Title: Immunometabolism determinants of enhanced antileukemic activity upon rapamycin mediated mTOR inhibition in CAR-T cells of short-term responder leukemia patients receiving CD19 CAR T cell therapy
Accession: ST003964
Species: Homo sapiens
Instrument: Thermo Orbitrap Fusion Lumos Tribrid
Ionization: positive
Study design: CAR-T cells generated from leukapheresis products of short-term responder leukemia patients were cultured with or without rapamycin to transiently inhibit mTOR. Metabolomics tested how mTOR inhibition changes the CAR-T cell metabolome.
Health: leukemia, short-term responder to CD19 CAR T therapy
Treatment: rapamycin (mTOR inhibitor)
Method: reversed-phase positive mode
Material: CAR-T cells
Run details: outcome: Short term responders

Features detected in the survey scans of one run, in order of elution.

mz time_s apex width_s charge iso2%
515.2827 1023 4.0e5 14 - -
369.1519 1024 4.1e5 9 - -
449.2524 1024 2.9e5 3 - -
182.9618 1024 2.7e5 24 - -
440.2337 1024 2.7e5 3 - -
109.5216 1024 6.6e5 13 - -
249.1485 1024 3.3e5 10 - -
729.5909 1024 3.0e5 10 - -
370.3550 1025 3.8e5 13 - -
223.9886 1026 1.8e6 36 - -
153.0546 1026 3.1e5 18 - -
153.9933 1026 3.1e5 20 - -
307.1903 1026 2.8e5 10 - -
110.0200 1026 1.4e6 27 - -
330.1910 1026 2.7e5 9 - -
527.2460 1027 2.9e5 4 - -
522.3553 1028 4.7e5 10 - -
704.5780 1029 1.4e6 25 - -
165.9829 1029 8.1e5 70 - -
571.3092 1029 2.9e5 13 - -
178.9908 1032 3.5e5 27 - -
195.9935 1033 7.5e5 38 - -
496.3396 1036 6.1e5 11 1 -
126.9720 1036 4.1e5 48 - -
119.0136 1037 4.6e5 22 - -
154.9669 1037 3.0e5 39 - -
173.0302 1040 3.7e5 42 - -
150.0142 1042 2.9e5 50 - -
352.2329 1045 3.4e5 48 - -
147.0309 1048 2.8e5 31 - -
132.0036 1050 4.9e5 46 - -
110.0200 1051 1.5e6 12 - -
137.9875 1051 1.3e6 9 - -
137.9874 1053 1.4e6 2 - -
334.2225 1053 2.8e5 55 - -
196.0055 1054 2.9e5 37 - -
128.9507 1055 1.9e6 10 - -
110.0200 1057 1.5e6 39 - -
102.0338 1057 9.4e5 5 - -
130.9664 1058 8.5e5 12 - -
115.9641 1058 5.4e5 6 - -
138.9953 1059 3.9e5 70 - -
111.9844 1060 8.1e5 16 - -
102.0338 1065 8.2e5 8 - -
102.0338 1068 7.5e5 4 - -
139.0179 1070 4.2e5 5 - -
112.0179 1071 7.6e5 6 - -
115.9641 1073 4.5e5 5 - -
125.9862 1073 9.2e5 10 - -
184.0031 1073 3.4e5 16 - -
199.9755 1074 4.1e5 16 - -
102.0338 1076 6.5e5 2 - -
100.5100 1078 5.2e5 5 - -
172.9564 1078 6.8e5 11 - -
114.9715 1078 4.6e5 27 - -
139.0179 1078 3.9e5 14 - -
258.8866 1079 1.6e6 9 1 -
102.0339 1079 6.6e5 5 - -
112.0179 1079 6.1e5 4 - -
241.8840 1079 3.4e5 9 - -
286.8817 1079 2.9e5 10 - -
282.9104 1079 7.5e5 10 1 26
227.9830 1083 5.5e5 90 - -
114.9715 1083 5.1e5 5 - -
112.0180 1084 5.7e5 16 - -
111.0202 1084 1.4e6 8 - -
125.9862 1084 8.3e5 5 - -
102.0338 1084 6.5e5 5 - -
115.9641 1084 4.2e5 9 - -
130.0079 1085 4.4e5 75 - -
100.5100 1087 4.9e5 7 - -
123.0998 1087 3.5e5 11 - -
118.0863 1088 1.2e6 13 - -
125.9862 1088 8.7e5 5 - -
114.9715 1088 5.6e5 4 - -
111.0202 1089 1.3e6 11 - -
204.9668 1089 6.2e5 86 - -
100.5100 1089 4.6e5 9 - -
130.9664 1090 1.8e6 35 - -
139.0179 1090 3.6e5 4 - -
111.9844 1091 1.1e6 33 - -
123.0804 1091 7.2e5 10 - -
102.0339 1092 5.7e5 11 - -
123.0403 1092 4.4e5 41 - -
118.0862 1094 1.4e6 4 - -
125.9862 1094 9.1e5 5 - -
114.9715 1096 6.3e5 7 - -
167.9819 1097 3.7e5 84 - -
114.9715 1097 6.2e5 5 - -
112.0180 1097 4.9e5 9 - -
125.9862 1098 8.5e5 5 - -
123.0998 1098 3.1e5 27 - -
111.9844 1100 1.1e6 6 - -
111.0202 1100 1.1e6 5 - -
118.0862 1101 1.2e6 4 - -
123.0804 1101 6.0e5 11 - -
139.9822 1102 1.2e6 20 1 -
102.0339 1102 4.2e5 5 - -
149.9561 1103 3.4e5 42 - -
130.9664 1103 1.9e6 7 - -
111.9844 1103 1.1e6 10 1 -
118.0863 1104 1.2e6 5 - -
275.8888 1104 3.8e5 74 - -
303.8839 1105 1.8e6 61 - -
125.9862 1105 8.8e5 5 - -
112.0179 1105 3.8e5 2 - -
111.0202 1106 1.0e6 4 - -
139.0179 1106 2.8e5 5 - -
112.0179 1107 3.5e5 2 - -
125.9862 1108 7.8e5 2 1 -
125.9862 1111 7.9e5 2 - -
123.0804 1112 5.5e5 14 - -
115.9641 1112 3.8e5 7 - -
125.9862 1113 8.5e5 5 - -
110.0200 1113 6.7e5 6 - -
114.9715 1113 6.4e5 13 - -
100.5099 1113 3.6e5 2 - -
111.0202 1115 9.0e5 4 - -
115.9641 1115 3.8e5 2 - -
115.9641 1116 4.2e5 5 - -
102.0339 1116 4.2e5 17 - -
114.9715 1117 6.3e5 8 - -
111.0202 1119 7.8e5 3 - -
110.0200 1120 6.0e5 8 - -
111.9684 1120 3.3e5 77 - -
118.0863 1121 1.3e6 17 - -
125.9862 1122 8.3e5 8 - -
130.0079 1122 4.6e5 10 - -
123.0403 1122 3.8e5 13 - -
115.9641 1122 3.7e5 6 - -
114.9715 1124 6.4e5 5 - -
100.5100 1124 3.7e5 9 - -
110.0201 1125 6.3e5 23 - -
118.0863 1129 1.3e6 16 - -
138.0914 1129 5.4e5 13 - -
115.9641 1130 4.0e5 4 - -
114.9715 1130 6.2e5 4 - -
125.9863 1132 8.8e5 17 - -
115.9641 1134 3.9e5 4 - -
114.9715 1135 6.0e5 9 - -
100.5100 1135 3.4e5 12 - -
123.0403 1135 3.8e5 8 - -
111.9684 1138 3.2e5 19 - -
112.0179 1138 2.8e5 6 - -
115.9641 1139 3.9e5 6 - -
146.9804 1141 1.4e6 36 - -
130.0079 1142 4.1e5 10 - -
114.9715 1143 5.4e5 3 - -
115.9641 1143 3.6e5 6 - -
125.9862 1144 8.1e5 5 - -
123.0403 1145 3.4e5 4 - -
138.0914 1149 4.7e5 44 - -
123.0804 1149 5.1e5 15 - -
123.0403 1150 3.6e5 13 - -
130.9664 1151 1.6e6 3 - -
111.0202 1152 5.2e5 2 - -
111.9684 1152 3.1e5 12 - -
130.0079 1152 4.1e5 12 - -
115.9641 1153 3.8e5 8 - -
111.0202 1154 5.0e5 11 - -
115.9640 1156 3.3e5 3 - -
114.9715 1158 6.1e5 17 - -
100.5099 1158 3.2e5 9 - -
130.9664 1159 1.6e6 10 - -
111.9844 1159 5.5e5 5 - -
115.9641 1161 3.7e5 8 - -
111.9684 1166 3.0e5 13 - -
125.9862 1166 8.3e5 4 - -
115.9641 1167 3.5e5 9 - -
111.9844 1167 5.0e5 7 - -
130.0079 1167 4.2e5 10 - -
123.0403 1173 3.4e5 18 - -
130.9664 1174 1.6e6 18 - -
122.0964 1174 9.3e5 2 - -
111.0202 1175 3.5e5 5 - -
140.9821 1175 2.8e5 22 - -
125.9862 1176 9.1e5 5 - -
130.0079 1176 4.1e5 16 - -
111.9844 1177 4.1e5 12 - -
122.0964 1178 8.7e5 5 - -
115.9641 1178 3.4e5 7 - -
123.0403 1179 3.2e5 8 - -
100.5099 1179 2.7e5 7 - -
122.0964 1182 8.1e5 13 - -
123.0804 1183 4.9e5 23 - -
111.9684 1185 2.9e5 11 - -
125.9862 1186 8.4e5 6 - -
130.0079 1188 4.0e5 5 - -
138.9860 1188 3.4e5 64 - -
138.0914 1188 3.3e5 13 - -
140.9821 1188 2.8e5 5 - -
115.9641 1190 3.5e5 11 - -
123.0804 1192 4.6e5 8 - -
130.0079 1192 3.7e5 6 - -
115.9641 1196 3.3e5 5 - -
130.9664 1196 1.5e6 3 - -
122.0964 1197 7.4e5 5 - -
